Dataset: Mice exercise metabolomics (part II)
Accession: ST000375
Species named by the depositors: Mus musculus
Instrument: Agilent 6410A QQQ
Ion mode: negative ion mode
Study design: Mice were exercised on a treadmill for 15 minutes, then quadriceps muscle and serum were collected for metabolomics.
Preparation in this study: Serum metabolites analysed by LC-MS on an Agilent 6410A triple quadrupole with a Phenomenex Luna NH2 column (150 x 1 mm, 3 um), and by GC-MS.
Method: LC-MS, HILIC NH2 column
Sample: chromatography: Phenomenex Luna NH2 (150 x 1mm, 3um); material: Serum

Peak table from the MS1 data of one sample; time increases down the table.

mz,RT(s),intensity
637.353,1648,9.3e2
661.370,1648,8.7e2
268.907,1648,8.5e2
332.920,1648,8.1e2
377.191,1648,7.7e2
219.851,1649,1.2e3
248.051,1649,1.1e3
198.960,1649,9.6e2
377.093,1651,9.9e2
256.242,1652,1.4e3
513.298,1652,8.6e2
156.952,1653,1.3e3
230.923,1653,7.9e2
116.968,1654,1.6e3
461.279,1654,7.9e2
337.904,1655,9.2e2
138.942,1655,7.3e2
250.989,1656,1.2e3
275.113,1656,1.0e3
152.944,1656,7.7e2
661.373,1657,7.0e2
326.036,1658,8.0e2
260.927,1658,7.2e2
253.020,1659,1.2e3
332.921,1659,8.9e2
513.295,1659,8.0e2
357.001,1659,7.9e2
141.020,1659,7.5e2
199.178,1659,7.4e2
172.836,1659,7.0e2
268.909,1659,6.9e2
177.048,1660,1.6e3
313.911,1660,7.9e2
209.939,1661,1.7e3
330.987,1661,1.2e3
501.267,1661,1.0e3
313.916,1661,7.3e2
331.926,1661,7.0e2
192.075,1662,1.1e3
230.991,1662,9.1e2
195.913,1662,8.0e2
280.994,1662,7.7e2
133.003,1662,7.2e2
174.062,1663,1.4e3
235.186,1663,1.4e3
311.913,1663,8.8e2
432.268,1663,8.4e2
129.097,1663,7.8e2
291.107,1663,7.5e2
134.900,1665,1.3e3
259.928,1665,1.0e3
274.062,1665,8.6e2
272.888,1666,1.6e3
221.844,1666,6.9e2
470.266,1667,7.3e2
635.362,1668,1.0e3
280.991,1669,1.0e3
263.064,1669,9.4e2
256.244,1670,1.1e3
326.034,1670,9.6e2
335.907,1670,8.9e2
341.036,1670,7.6e2
277.125,1670,7.0e2
195.041,1671,1.0e3
694.959,1671,1.0e3
637.358,1671,7.1e2
517.276,1671,6.9e2
257.826,1672,1.6e3
227.210,1672,1.3e3
253.024,1672,9.8e2
289.914,1672,9.0e2
261.134,1672,7.9e2
338.903,1672,7.2e2
325.028,1673,1.6e3
285.054,1673,1.3e3
330.981,1673,1.2e3
155.955,1673,1.1e3
332.920,1673,1.0e3
59.019,1675,1.7e3
255.829,1675,1.5e3
156.950,1675,1.0e3
198.963,1675,9.6e2
253.020,1676,1.1e3
329.101,1676,7.8e2
174.067,1677,1.3e3
170.839,1677,7.6e2
225.084,1677,7.5e2
176.901,1677,7.4e2
486.253,1677,7.2e2
257.931,1678,1.3e3
129.096,1678,8.8e2
211.070,1678,8.1e2
141.020,1678,7.2e2
250.983,1679,9.0e2
661.380,1679,7.7e2
325.023,1680,1.6e3
327.028,1680,9.0e2
211.937,1680,7.4e2
352.859,1680,7.3e2
311.912,1681,8.1e2
274.887,1681,7.7e2
256.240,1683,1.4e3
195.912,1683,7.2e2
433.294,1684,1.1e3
192.078,1684,8.8e2
337.903,1684,8.7e2
265.038,1684,7.6e2
290.914,1684,7.1e2
259.926,1685,9.9e2
121.036,1685,9.1e2
212.933,1685,9.1e2
394.982,1685,8.8e2
199.174,1686,1.1e3
366.894,1686,1.0e3
185.161,1686,9.1e2
332.917,1686,8.3e2
501.267,1686,8.3e2
280.988,1687,1.0e3
314.912,1688,1.2e3
299.823,1688,1.0e3
253.021,1688,9.9e2
115.082,1689,1.4e3
155.954,1689,1.2e3
234.009,1689,8.1e2
444.982,1689,8.1e2
311.917,1689,7.5e2
331.922,1689,6.9e2
364.897,1690,1.2e3
233.047,1690,1.2e3
287.919,1691,1.7e3
233.003,1691,1.6e3
174.067,1691,1.2e3
170.841,1692,7.0e2
248.053,1693,1.3e3
133.003,1693,1.0e3
275.116,1694,9.9e2
134.897,1695,1.1e3
259.932,1695,9.9e2
289.918,1695,7.9e2
235.006,1695,7.4e2
341.039,1695,6.8e2
270.943,1696,7.6e2
129.097,1697,9.3e2
186.981,1697,9.2e2
241.221,1697,8.7e2
133.001,1698,8.4e2
341.110,1699,8.2e2
276.937,1699,7.5e2
280.991,1700,1.1e3
234.004,1700,8.5e2
325.024,1701,1.8e3
311.914,1701,9.8e2
366.891,1701,8.3e2
192.072,1702,8.9e2
284.270,1702,8.3e2
274.886,1702,6.9e2
289.914,1703,8.4e2
293.178,1703,8.2e2
235.002,1703,8.1e2
1030.011,1703,7.3e2
263.060,1704,1.1e3
299.825,1704,1.1e3
115.080,1705,1.6e3
396.867,1705,9.9e2
727.997,1705,7.8e2
635.356,1705,7.5e2
330.979,1706,1.3e3
314.909,1706,1.1e3
196.909,1706,1.1e3
141.019,1706,1.0e3
221.846,1706,8.9e2
421.016,1706,7.2e2
175.165,1706,6.9e2
313.911,1707,7.0e2
256.240,1708,1.6e3
449.289,1708,7.6e2
503.279,1708,7.5e2
461.285,1708,7.4e2
177.045,1709,1.7e3
141.021,1710,1.0e3
419.016,1711,1.4e3
230.920,1711,8.8e2
291.101,1711,8.5e2
350.864,1711,8.0e2
134.976,1711,6.9e2
352.863,1711,6.9e2
255.826,1712,1.6e3
174.063,1712,1.1e3
271.089,1712,1.0e3
329.097,1712,7.6e2
211.939,1712,7.3e2
197.811,1712,6.9e2
155.951,1713,1.1e3
326.035,1713,8.6e2
235.186,1714,1.3e3
250.986,1714,1.1e3
310.905,1714,1.1e3
156.952,1714,1.0e3
744.959,1714,8.0e2
268.904,1714,7.6e2
487.290,1715,1.1e3
262.066,1715,9.2e2
192.075,1715,8.7e2
209.072,1716,1.5e3
326.029,1716,1.1e3
263.062,1716,1.0e3
230.990,1716,1.0e3
214.919,1717,1.1e3
129.095,1717,8.9e2
265.038,1717,7.2e2
248.048,1718,1.4e3
444.979,1718,7.7e2
270.939,1718,6.8e2
292.896,1719,1.4e3
259.924,1719,9.7e2
180.998,1720,9.7e2
192.073,1720,9.1e2
230.922,1720,8.1e2
377.090,1721,9.6e2
198.959,1721,9.4e2
332.921,1721,8.4e2
998.006,1721,7.9e2
341.036,1721,7.4e2
121.033,1722,9.5e2
211.935,1722,8.6e2
339.038,1723,1.4e3
233.048,1723,1.3e3
253.019,1723,9.6e2
501.264,1723,8.5e2
287.915,1724,1.6e3
280.989,1724,1.4e3
274.056,1724,1.1e3
257.927,1725,1.2e3
880.021,1725,9.7e2
219.851,1725,9.5e2
489.275,1725,6.9e2
177.047,1726,1.8e3
116.966,1726,1.1e3
261.130,1726,8.8e2
209.940,1727,1.5e3
235.188,1727,1.0e3
268.906,1727,6.9e2
156.950,1728,8.2e2
968.004,1728,7.3e2
345.092,1730,9.5e2
380.978,1730,8.1e2
225.085,1730,7.0e2
257.930,1731,1.1e3
260.924,1732,8.0e2
130.997,1732,7.6e2
134.899,1733,1.3e3
326.030,1733,9.2e2
286.106,1733,7.0e2
253.022,1734,1.1e3
1033.987,1735,1.3e3
705.995,1735,1.1e3
314.908,1735,7.9e2
433.294,1738,8.0e2
155.958,1738,7.9e2
489.285,1739,8.9e2
173.969,1740,1.5e3
174.069,1741,1.0e3
314.907,1744,9.9e2
310.904,1744,7.3e2
256.241,1745,1.6e3
233.049,1745,1.3e3
806.988,1745,9.8e2
335.908,1745,7.7e2
259.925,1745,7.2e2
116.966,1746,1.2e3
880.021,1746,8.5e2
276.937,1746,7.0e2
292.896,1747,1.3e3
380.980,1747,8.9e2
250.986,1747,7.2e2
209.074,1748,1.5e3
299.824,1748,1.1e3
396.867,1748,8.0e2
318.154,1748,7.4e2
116.933,1748,6.9e2
174.960,1749,1.7e3
263.060,1749,1.2e3
280.990,1749,1.1e3
705.996,1749,1.0e3
503.268,1749,7.2e2
141.022,1750,1.1e3
377.090,1750,7.8e2
175.166,1750,7.6e2
195.038,1751,9.5e2
544.970,1751,7.4e2
255.826,1752,1.4e3
325.028,1752,1.4e3
274.059,1752,1.1e3
415.185,1752,6.9e2
332.921,1753,8.7e2
235.001,1753,8.4e2
419.014,1753,7.2e2
209.939,1754,1.5e3
174.063,1754,1.1e3
257.928,1754,9.6e2
186.979,1754,8.3e2
544.967,1754,7.4e2
197.814,1754,7.3e2
262.073,1755,7.6e2
136.897,1755,7.0e2
330.927,1756,1.3e3
364.892,1756,1.1e3
253.022,1756,9.6e2
501.264,1756,8.3e2
156.949,1756,8.1e2
211.067,1756,8.0e2
270.943,1756,7.2e2
326.034,1757,9.2e2
286.107,1757,7.9e2
219.851,1758,1.0e3
341.038,1758,7.2e2
233.049,1759,1.5e3
494.972,1759,9.8e2
515.280,1759,8.2e2
274.886,1759,6.8e2
330.922,1760,1.7e3
287.916,1760,1.4e3
275.112,1760,1.1e3
444.978,1760,1.1e3
275.115,1761,1.1e3
230.990,1761,9.8e2
250.981,1761,9.4e2
330.980,1762,1.2e3
192.075,1762,8.2e2
649.076,1762,7.9e2
327.025,1764,9.4e2
198.960,1764,7.5e2
253.023,1766,1.1e3
377.092,1766,9.1e2
141.019,1766,8.1e2
265.041,1766,7.2e2
339.038,1767,1.2e3
263.060,1767,1.1e3
271.091,1767,1.0e3
380.977,1767,9.1e2
503.270,1767,8.4e2
177.046,1768,1.8e3
694.958,1768,9.3e2
197.812,1768,7.8e2
257.824,1769,1.2e3
174.065,1769,9.0e2
310.908,1769,7.0e2
293.180,1770,1.0e3
199.173,1770,8.6e2
291.105,1770,8.3e2
180.995,1770,8.2e2
341.034,1771,7.1e2
235.184,1772,9.4e2
263.059,1773,1.2e3
487.288,1773,9.3e2
180.997,1773,6.9e2
230.922,1774,6.9e2
330.980,1775,1.1e3
195.043,1775,7.9e2
594.968,1775,7.1e2
253.018,1776,1.1e3
241.222,1776,1.0e3
329.098,1776,8.4e2
285.052,1777,1.0e3
293.183,1778,1.2e3
155.951,1778,1.0e3
394.979,1778,8.9e2
175.167,1778,8.0e2
332.920,1779,9.0e2
135.974,1779,7.0e2
173.962,1780,1.5e3
230.992,1780,9.2e2
211.071,1780,8.9e2
430.974,1780,7.7e2
195.041,1780,7.6e2
314.909,1781,9.6e2
141.022,1781,8.8e2
186.981,1781,8.2e2
234.008,1781,8.1e2
261.130,1781,7.9e2
276.934,1781,7.5e2
259.926,1781,7.0e2
209.073,1782,1.5e3
287.916,1782,1.4e3
487.294,1782,8.1e2
156.951,1782,8.0e2
211.936,1782,7.9e2
281.253,1782,7.4e2
214.919,1783,1.0e3
196.909,1784,1.1e3
253.022,1784,9.3e2
233.047,1785,1.4e3
339.038,1786,1.3e3
968.002,1787,7.4e2
289.911,1787,7.1e2
250.986,1788,1.1e3
419.015,1788,8.6e2
121.034,1789,1.0e3
241.219,1789,1.0e3
297.829,1789,9.3e2
